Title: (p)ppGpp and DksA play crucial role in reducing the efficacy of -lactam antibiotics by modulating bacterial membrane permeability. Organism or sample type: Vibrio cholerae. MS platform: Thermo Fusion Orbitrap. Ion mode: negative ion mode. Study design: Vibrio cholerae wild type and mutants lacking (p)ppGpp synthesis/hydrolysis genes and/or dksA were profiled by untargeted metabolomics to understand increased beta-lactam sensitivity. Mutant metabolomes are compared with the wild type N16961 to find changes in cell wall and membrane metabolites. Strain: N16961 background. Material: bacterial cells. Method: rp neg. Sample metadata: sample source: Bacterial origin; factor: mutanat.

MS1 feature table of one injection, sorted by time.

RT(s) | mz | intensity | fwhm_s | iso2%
3 | 305.861 | 3.3e4 | 6 | -
3 | 155.897 | 2.2e4 | 10 | -
3 | 350.859 | 2.0e4 | 6 | -
3 | 299.824 | 1.6e4 | 8 | -
5 | 408.823 | 2.6e4 | 15 | -
5 | 256.921 | 1.5e4 | 20 | -
5 | 178.904 | 1.4e4 | 13 | -
8 | 196.944 | 4.9e3 | 21 | -
8 | 608.809 | 4.3e3 | 16 | -
10 | 388.874 | 1.1e4 | 24 | -
10 | 216.884 | 5.0e3 | 14 | -
10 | 115.015 | 3.2e3 | 21 | -
12 | 424.868 | 3.5e3 | 12 | -
12 | 185.947 | 3.4e3 | 14 | -
14 | 91.235 | 8.0e3 | 11 | -
14 | 342.877 | 5.0e3 | 16 | -
14 | 159.947 | 4.9e3 | 25 | -
14 | 123.028 | 3.5e3 | 21 | -
14 | 273.945 | 3.2e3 | 19 | -
16 | 439.837 | 4.0e3 | 14 | -
16 | 542.822 | 3.8e3 | 16 | -
16 | 312.860 | 3.3e3 | 9 | -
16 | 249.942 | 3.1e3 | 11 | -
17 | 257.955 | 4.3e3 | 21 | -
17 | 180.982 | 3.0e3 | 14 | -
17 | 182.955 | 2.8e3 | 16 | -
19 | 134.047 | 2.4e4 | 23 | -
19 | 262.912 | 1.1e4 | 25 | -
19 | 438.584 | 5.8e3 | 19 | -
19 | 157.931 | 4.6e3 | 12 | -
19 | 328.831 | 4.0e3 | 12 | -
19 | 620.765 | 3.4e3 | 7 | -
19 | 199.890 | 3.4e3 | 9 | -
19 | 288.915 | 3.3e3 | 12 | -
19 | 126.890 | 3.2e3 | 12 | -
21 | 136.863 | 3.5e4 | 23 | -
21 | 220.147 | 8.4e3 | 25 | -
21 | 323.873 | 6.4e3 | 16 | -
21 | 88.988 | 5.7e3 | 21 | -
21 | 234.762 | 4.7e3 | 11 | -
21 | 100.004 | 4.1e3 | 16 | -
21 | 392.834 | 4.0e3 | 19 | -
21 | 453.821 | 3.9e3 | 11 | -
23 | 182.900 | 8.2e3 | 18 | -
23 | 138.860 | 6.6e3 | 19 | -
23 | 263.866 | 5.3e3 | 12 | -
23 | 156.895 | 4.5e3 | 18 | -
23 | 177.913 | 4.1e3 | 25 | -
23 | 595.664 | 3.8e3 | 18 | -
23 | 337.917 | 3.3e3 | 21 | -
23 | 193.932 | 3.2e3 | 19 | -
24 | 91.014 | 1.3e4 | 9 | -
24 | 211.915 | 1.1e4 | 19 | -
24 | 162.893 | 8.3e3 | 18 | -
24 | 232.764 | 7.5e3 | 12 | -
24 | 230.766 | 7.4e3 | 12 | -
24 | 90.933 | 6.7e3 | 16 | -
24 | 223.963 | 5.8e3 | 23 | -
24 | 294.831 | 5.1e3 | 9 | -
24 | 162.982 | 5.0e3 | 21 | -
24 | 342.855 | 5.0e3 | 12 | -
24 | 523.775 | 4.7e3 | 11 | -
24 | 193.927 | 3.8e3 | 18 | -
24 | 148.949 | 3.6e3 | 9 | -
24 | 257.959 | 3.4e3 | 14 | -
24 | 357.839 | 3.3e3 | 16 | -
26 | 209.919 | 2.8e4 | 19 | -
26 | 260.916 | 2.7e4 | 21 | -
26 | 309.856 | 2.6e4 | 11 | -
26 | 228.960 | 2.4e4 | 28 | -
26 | 182.919 | 1.7e4 | 14 | -
26 | 416.847 | 1.5e4 | 11 | -
26 | 221.947 | 1.5e4 | 14 | -
26 | 216.880 | 1.4e4 | 12 | -
26 | 136.862 | 1.0e4 | 19 | -
26 | 136.894 | 9.8e3 | 19 | -
26 | 196.922 | 8.9e3 | 16 | -
26 | 295.905 | 5.8e3 | 11 | -
26 | 304.870 | 5.8e3 | 14 | -
26 | 218.854 | 5.7e3 | 9 | -
26 | 274.859 | 5.6e3 | 14 | -
26 | 214.893 | 5.5e3 | 11 | -
26 | 492.806 | 4.8e3 | 11 | -
26 | 241.883 | 4.6e3 | 11 | -
26 | 162.933 | 3.6e3 | 9 | -
26 | 117.936 | 3.3e3 | 9 | -
28 | 114.934 | 3.2e4 | 14 | -
28 | 257.914 | 3.0e4 | 11 | -
28 | 348.859 | 2.4e4 | 18 | -
28 | 163.941 | 2.1e4 | 12 | -
28 | 224.921 | 1.9e4 | 14 | -
28 | 335.891 | 1.8e4 | 12 | -
28 | 205.936 | 1.8e4 | 12 | -
28 | 118.927 | 1.7e4 | 12 | -
28 | 261.851 | 1.7e4 | 9 | -
28 | 102.933 | 1.6e4 | 21 | -
28 | 320.865 | 1.3e4 | 14 | -
28 | 353.896 | 1.3e4 | 16 | -
28 | 307.891 | 1.2e4 | 11 | -
28 | 257.857 | 1.2e4 | 12 | -
28 | 255.822 | 1.1e4 | 12 | -
28 | 311.852 | 1.1e4 | 11 | -
28 | 256.893 | 9.1e3 | 11 | -
28 | 292.909 | 9.0e3 | 11 | -
28 | 377.844 | 8.1e3 | 11 | -
28 | 101.941 | 8.0e3 | 16 | -
28 | 375.878 | 7.8e3 | 12 | -
28 | 195.811 | 7.0e3 | 9 | -
28 | 152.925 | 7.0e3 | 16 | -
28 | 184.916 | 6.8e3 | 11 | -
28 | 121.944 | 6.7e3 | 12 | -
28 | 130.944 | 6.1e3 | 9 | -
28 | 147.963 | 5.3e3 | 23 | -
28 | 340.860 | 5.0e3 | 12 | -
28 | 329.839 | 4.6e3 | 9 | -
28 | 363.892 | 4.1e3 | 12 | -
30 | 197.902 | 3.0e4 | 12 | -
30 | 129.936 | 2.6e4 | 9 | -
30 | 135.902 | 2.5e4 | 11 | -
30 | 219.845 | 2.4e4 | 9 | -
30 | 227.894 | 2.3e4 | 11 | -
30 | 265.851 | 2.2e4 | 9 | -
30 | 221.843 | 1.8e4 | 9 | -
30 | 99.926 | 1.7e4 | 14 | -
30 | 257.819 | 1.6e4 | 9 | -
30 | 267.848 | 1.4e4 | 9 | -
30 | 242.888 | 1.3e4 | 7 | -
30 | 236.927 | 1.1e4 | 16 | -
30 | 325.863 | 8.9e3 | 9 | -
30 | 143.935 | 8.7e3 | 16 | -
30 | 209.834 | 8.4e3 | 9 | -
30 | 277.877 | 7.9e3 | 9 | -
30 | 208.932 | 7.1e3 | 14 | -
30 | 315.834 | 5.6e3 | 7 | -
30 | 320.904 | 5.6e3 | 14 | -
30 | 160.893 | 5.3e3 | 23 | -
30 | 302.899 | 5.2e3 | 11 | -
30 | 286.908 | 4.2e3 | 11 | -
30 | 232.859 | 4.1e3 | 9 | -
31 | 306.910 | 2.9e4 | 5 | -
31 | 322.887 | 2.8e4 | 5 | -
31 | 246.887 | 2.3e4 | 5 | -
31 | 114.989 | 2.0e4 | 7 | -
31 | 178.949 | 2.0e4 | 7 | -
31 | 166.924 | 1.8e4 | 5 | -
31 | 132.923 | 1.7e4 | 9 | -
31 | 116.921 | 1.2e4 | 9 | -
31 | 137.036 | 4.1e3 | 25 | -
33 | 367.907 | 2.1e4 | 14 | -
33 | 330.899 | 1.5e4 | 12 | -
33 | 157.012 | 1.3e4 | 9 | -
33 | 297.901 | 1.0e4 | 9 | -
40 | 170.902 | 3.1e4 | 7 | -
42 | 145.062 | 3.3e4 | 5 | -
42 | 154.869 | 2.7e4 | 5 | -
42 | 132.030 | 2.0e4 | 12 | -
42 | 169.834 | 1.6e4 | 12 | -
44 | 157.863 | 2.7e4 | 9 | -
44 | 223.832 | 2.5e4 | 5 | -
44 | 161.009 | 2.4e4 | 5 | -
44 | 211.001 | 1.4e4 | 7 | -
44 | 166.837 | 1.3e4 | 9 | -
44 | 161.842 | 1.2e4 | 11 | -
44 | 98.974 | 1.1e4 | 11 | -
44 | 213.871 | 8.6e3 | 11 | -
44 | 262.765 | 7.0e3 | 9 | -
44 | 181.839 | 6.6e3 | 14 | -
46 | 402.011 | 3.3e4 | 7 | -
46 | 331.055 | 3.3e4 | 7 | -
46 | 257.007 | 2.6e4 | 28 | -
46 | 166.835 | 1.8e4 | 9 | -
46 | 154.898 | 1.8e4 | 12 | -
46 | 196.895 | 1.5e4 | 9 | -
46 | 168.949 | 1.4e4 | 18 | -
46 | 587.030 | 1.4e4 | 11 | -
46 | 211.874 | 1.1e4 | 12 | -
46 | 156.895 | 1.1e4 | 18 | -
46 | 174.887 | 1.1e4 | 21 | -
46 | 154.919 | 5.9e3 | 12 | -
47 | 161.046 | 1.6e4 | 9 | -
47 | 402.995 | 1.4e4 | 25 | -
47 | 207.051 | 9.1e3 | 11 | -
49 | 610.976 | 2.9e4 | 12 | -
49 | 665.215 | 2.2e4 | 5 | -
49 | 334.126 | 2.1e4 | 7 | -
49 | 465.974 | 2.1e4 | 7 | -
49 | 588.075 | 1.8e4 | 9 | -
49 | 343.995 | 1.8e4 | 9 | -
49 | 427.026 | 1.7e4 | 12 | -
49 | 382.985 | 1.7e4 | 7 | -
49 | 274.105 | 1.6e4 | 7 | -
49 | 324.049 | 1.6e4 | 7 | -
49 | 166.975 | 1.5e4 | 12 | -
49 | 229.884 | 1.3e4 | 7 | -
49 | 181.072 | 1.2e4 | 9 | -
49 | 142.051 | 1.2e4 | 9 | -
49 | 194.997 | 1.1e4 | 5 | -
49 | 277.770 | 1.0e4 | 16 | -
49 | 231.863 | 9.6e3 | 14 | -
49 | 385.041 | 8.6e3 | 7 | -
